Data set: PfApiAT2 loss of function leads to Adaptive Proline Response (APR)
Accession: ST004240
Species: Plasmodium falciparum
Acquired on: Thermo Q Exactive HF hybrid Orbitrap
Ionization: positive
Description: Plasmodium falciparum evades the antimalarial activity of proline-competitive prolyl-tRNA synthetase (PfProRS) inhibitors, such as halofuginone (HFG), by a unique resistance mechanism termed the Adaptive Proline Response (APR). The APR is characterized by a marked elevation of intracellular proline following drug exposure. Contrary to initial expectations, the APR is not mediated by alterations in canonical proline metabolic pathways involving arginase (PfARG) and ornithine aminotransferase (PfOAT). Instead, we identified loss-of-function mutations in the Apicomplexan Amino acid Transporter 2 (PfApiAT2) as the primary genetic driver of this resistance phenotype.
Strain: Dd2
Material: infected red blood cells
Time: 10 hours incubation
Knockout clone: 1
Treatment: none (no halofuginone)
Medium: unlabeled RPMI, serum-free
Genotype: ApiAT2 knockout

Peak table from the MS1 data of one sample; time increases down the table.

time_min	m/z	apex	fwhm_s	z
8.98	140.068	8.6e5	1	-
8.98	72.081	2.8e5	5	-
8.99	102.128	2.7e6	4	-
8.99	152.947	4.8e5	14	-
8.99	248.149	4.7e5	4	1
8.99	142.026	1.4e6	3	-
8.99	184.094	2.7e5	5	-
9.00	138.055	1.1e6	2	-
9.01	239.105	3.1e6	1	1
9.01	261.087	3.6e5	2	-
9.01	148.060	3.1e5	1	-
9.01	187.107	3.0e5	1	-
9.01	213.123	1.1e6	9	1
9.01	177.957	3.1e5	10	-
9.01	72.081	2.9e5	2	-
9.02	140.068	9.2e5	2	-
9.03	138.055	2.2e6	3	1
9.03	485.198	5.6e5	8	1
9.04	75.100	1.4e6	9	-
9.04	189.134	7.3e5	3	1
9.05	119.090	2.8e6	1	-
9.05	102.128	2.6e6	3	-
9.05	140.068	1.5e6	3	-
9.06	132.121	1.4e6	2	-
9.07	124.087	1.2e6	10	-
9.07	515.224	5.5e5	4	1
9.07	72.081	3.5e5	6	-
9.07	74.098	2.6e5	5	-
9.08	258.116	5.6e5	4	2
9.08	270.144	2.8e5	5	-
9.09	142.026	2.6e6	7	-
9.09	146.165	2.8e6	8	-
9.10	118.081	1.1e6	4	-
9.11	139.097	3.8e5	4	-
9.12	100.112	3.3e5	58	-
9.12	273.121	2.5e5	4	-
9.12	116.071	1.7e6	5	-
9.12	188.074	5.1e5	4	-
9.12	70.065	3.2e5	7	-
9.13	156.042	3.2e6	6	1
9.13	178.138	2.8e5	6	-
9.13	187.218	2.7e5	10	-
9.13	497.271	2.5e5	5	-
9.13	257.147	3.7e6	4	1
9.13	235.165	8.0e5	3	1
9.13	309.137	5.6e5	5	-
9.13	164.008	4.8e5	20	-
9.14	303.300	2.9e5	5	-
9.15	177.134	3.5e6	6	-
9.16	84.960	1.6e6	5	-
9.16	72.081	4.0e5	4	-
9.17	102.128	2.5e6	3	-
9.17	149.128	2.0e6	4	1
9.17	400.197	5.6e5	4	-
9.17	88.076	3.8e5	5	-
9.17	200.602	3.0e5	4	2
9.17	255.145	3.8e5	4	-
9.17	118.066	6.4e5	2	-
9.17	186.213	5.2e5	16	-
9.17	206.140	2.7e5	10	-
9.19	265.177	1.0e6	13	1
9.20	119.090	2.2e6	2	-
9.20	118.066	6.2e5	2	-
9.21	274.103	3.4e5	5	-
9.22	102.128	2.5e6	3	-
9.22	124.087	1.2e6	3	-
9.22	144.982	8.1e5	10	-
9.23	118.065	7.5e5	4	-
9.24	102.128	2.5e6	5	-
9.24	142.026	2.2e6	1	-
9.24	375.223	1.6e6	5	1
9.24	196.169	1.6e6	495	-
9.24	83.060	4.1e5	33	-
9.24	70.065	3.3e5	5	-
9.25	127.123	3.5e5	7	-
9.26	124.087	1.0e6	2	-
9.26	70.065	2.8e5	1	-
9.26	142.026	1.9e6	16	-
9.26	335.063	3.4e5	8	1
9.28	70.065	2.7e5	1	-
9.29	269.160	8.0e5	4	1
9.29	144.102	1.3e6	2	-
9.30	124.087	1.1e6	11	-
9.30	187.219	2.5e5	3	-
9.30	72.081	3.4e5	11	-
9.31	292.197	1.9e6	6	1
9.31	131.129	5.5e5	4	1
9.31	158.173	3.7e5	4	-
9.32	371.212	6.2e5	4	-
9.32	213.074	4.0e5	5	-
9.32	219.082	3.2e5	5	-
9.32	276.101	2.8e5	6	-
9.32	450.212	2.5e5	5	-
9.32	197.101	3.2e6	4	1
9.32	176.116	2.5e6	5	1
9.32	158.092	1.2e6	6	-
9.32	130.097	8.6e5	5	-
9.32	70.065	4.6e5	3	-
9.33	349.230	2.6e6	4	1
9.33	186.213	4.8e5	18	-
9.33	179.090	3.8e5	4	-
9.34	159.149	4.0e5	5	-
9.36	664.115	3.5e6	7	1
9.36	116.071	3.4e6	10	-
9.36	102.128	2.9e6	5	-
9.36	186.213	5.9e5	9	-
9.36	70.065	5.7e5	1	-
9.36	143.154	4.5e5	126	-
9.36	258.181	4.1e5	3	-
9.36	107.070	3.8e5	128	-
9.36	324.058	3.3e5	5	-
9.36	214.079	3.6e5	66	-
9.36	123.081	2.8e5	24	-
9.37	187.219	2.7e5	4	-
9.37	118.065	7.4e5	3	-
9.37	132.102	1.4e6	4	1
9.37	332.561	1.0e6	7	-
9.37	243.182	4.0e5	3	2
9.37	686.096	2.8e5	6	-
9.37	279.154	2.8e5	4	-
9.39	104.107	1.1e6	8	-
9.39	200.128	7.1e5	4	-
9.39	319.216	6.7e5	5	-
9.39	182.058	4.7e5	4	-
9.39	147.076	3.9e5	6	-
9.39	333.063	2.5e5	5	-
9.40	260.196	3.1e5	7	-
9.41	133.097	2.9e6	1	-
9.41	166.084	1.2e6	4	-
9.41	75.100	1.4e6	3	-
9.41	203.150	8.5e5	4	1
9.41	86.096	2.6e5	2	-
9.42	115.087	1.6e6	2	-
9.42	70.065	9.2e5	3	-
9.42	186.214	4.9e5	7	-
9.43	117.074	5.1e5	2	-
9.43	251.096	3.5e5	5	-
9.43	511.761	2.9e5	3	-
9.43	490.250	2.6e5	9	1
9.43	187.218	2.6e5	3	-
9.43	110.071	1.5e6	3	-
9.44	70.065	1.1e6	2	1
9.44	115.087	2.7e6	2	1
9.44	102.128	2.3e6	2	-
9.44	86.096	7.2e5	2	-
9.45	155.079	4.4e5	4	-
9.45	102.128	2.5e6	6	-
9.45	124.059	2.7e5	13	-
9.47	89.107	2.9e6	2	-
9.47	115.087	2.3e6	3	-
9.47	75.100	1.1e6	1	1
9.47	186.214	5.1e5	5	-
9.48	110.071	1.6e6	3	-
9.48	186.213	5.1e5	10	-
9.49	124.087	8.4e5	1	-
9.50	102.128	2.4e6	9	-
9.50	103.123	1.9e6	3	1
9.50	104.107	1.0e6	14	-
9.51	227.113	3.5e6	4	1
9.51	86.096	3.6e6	4	1
9.52	118.065	7.4e5	29	-
9.53	417.197	1.2e6	6	1
9.53	249.095	3.9e5	3	-
9.53	110.071	2.0e6	3	1
9.53	233.160	3.0e5	9	-
9.54	133.097	2.1e6	2	-
9.54	178.058	1.5e6	9	1
9.54	194.032	3.8e5	5	-
9.54	163.144	2.9e5	4	-
9.55	110.071	1.6e6	3	-
9.55	255.145	1.2e6	4	-
9.55	191.076	5.3e5	4	-
9.55	73.084	2.5e6	3	-
9.55	129.102	1.2e6	4	1
9.55	231.065	3.9e5	5	-
9.55	148.109	3.8e5	4	-
9.56	169.094	2.2e6	3	1
9.56	145.133	1.2e6	5	1
9.56	70.065	3.8e5	2	-
9.57	84.081	2.2e6	4	-
9.57	204.134	4.1e5	3	-
9.57	214.079	3.5e5	32	-
9.58	331.147	2.1e6	5	1
9.58	347.120	7.7e5	5	1
9.58	268.162	4.5e5	3	-
9.58	226.116	3.8e5	4	-
9.59	246.181	2.9e6	4	1
9.59	125.986	1.7e6	2	-
9.59	148.116	1.7e6	1	-
9.59	110.071	1.2e6	3	-
9.59	385.191	8.2e5	8	-
9.59	319.071	4.4e5	17	-
9.59	406.169	3.8e5	9	-
9.59	70.065	3.1e5	1	-
9.62	235.080	2.7e6	5	1
9.62	125.986	1.8e6	4	-
9.62	142.026	9.1e5	27	-
9.62	251.053	8.0e5	4	-
9.62	124.087	7.8e5	2	-
9.62	186.213	5.2e5	6	-
